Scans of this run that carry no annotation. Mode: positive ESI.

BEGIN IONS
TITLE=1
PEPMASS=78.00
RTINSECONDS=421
75.6641 100
END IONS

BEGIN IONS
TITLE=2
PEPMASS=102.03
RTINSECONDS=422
79.0186 100
88.0238 29
90.0012 9
91.0011 6
99.0064 11
END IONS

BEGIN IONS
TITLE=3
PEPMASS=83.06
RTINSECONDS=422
75.4969 6
78.7119 3
83.0609 100
END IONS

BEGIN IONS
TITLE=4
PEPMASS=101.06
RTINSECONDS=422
83.0498 100
83.0861 4
84.0894 3
89.0026 47
90.0012 20
98.0079 5
101.0604 60
END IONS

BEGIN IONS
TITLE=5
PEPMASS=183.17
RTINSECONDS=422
81.0704 2
95.0861 6
105.0340 100
109.1015 3
113.9641 36
131.9744 7
141.9588 13
155.9747 7
159.9694 6
177.9569 5
END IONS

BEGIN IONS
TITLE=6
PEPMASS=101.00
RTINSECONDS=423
79.9971 3
80.0135 2
83.0498 100
84.0897 4
89.0026 59
90.0013 10
98.0076 26
END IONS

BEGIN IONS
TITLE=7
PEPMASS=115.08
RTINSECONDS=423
79.0551 5
90.9482 6
91.9486 5
97.0293 5
97.0653 100
END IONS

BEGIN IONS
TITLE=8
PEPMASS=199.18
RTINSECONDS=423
83.0863 17
100.0762 61
111.1172 50
169.1592 4
199.1809 100
END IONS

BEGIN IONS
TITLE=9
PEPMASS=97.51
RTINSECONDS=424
79.0548 11
86.0069 100
90.0736 5
90.9485 7
END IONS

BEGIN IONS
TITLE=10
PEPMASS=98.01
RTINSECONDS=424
77.9995 12
86.0067 3
87.0046 100
90.9482 8
96.0099 3
END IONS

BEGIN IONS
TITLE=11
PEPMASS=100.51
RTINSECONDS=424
79.9968 2
80.9821 2
82.0739 3
83.0498 40
83.0861 30
84.0897 2
84.9058 2
88.0048 3
89.0026 100
98.0077 35
END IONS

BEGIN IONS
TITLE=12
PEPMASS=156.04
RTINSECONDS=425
96.0893 6
113.9640 11
126.9591 5
156.0420 100
END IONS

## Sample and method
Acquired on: Q Exactive
Study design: A mixture of 137 standard compounds at equimolar concentration was serially diluted tenfold from 10 uM to 100 pM to build a calibration curve. Each dilution series was injected three times on different days under identical conditions.
This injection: method: Q Exactive; dose: 100 nM; material: mixture of 137 standard compounds; run type: standard
Title: 137 Standarts QE No Background
Tags: Calibration Curve, 137 Standards
Accession: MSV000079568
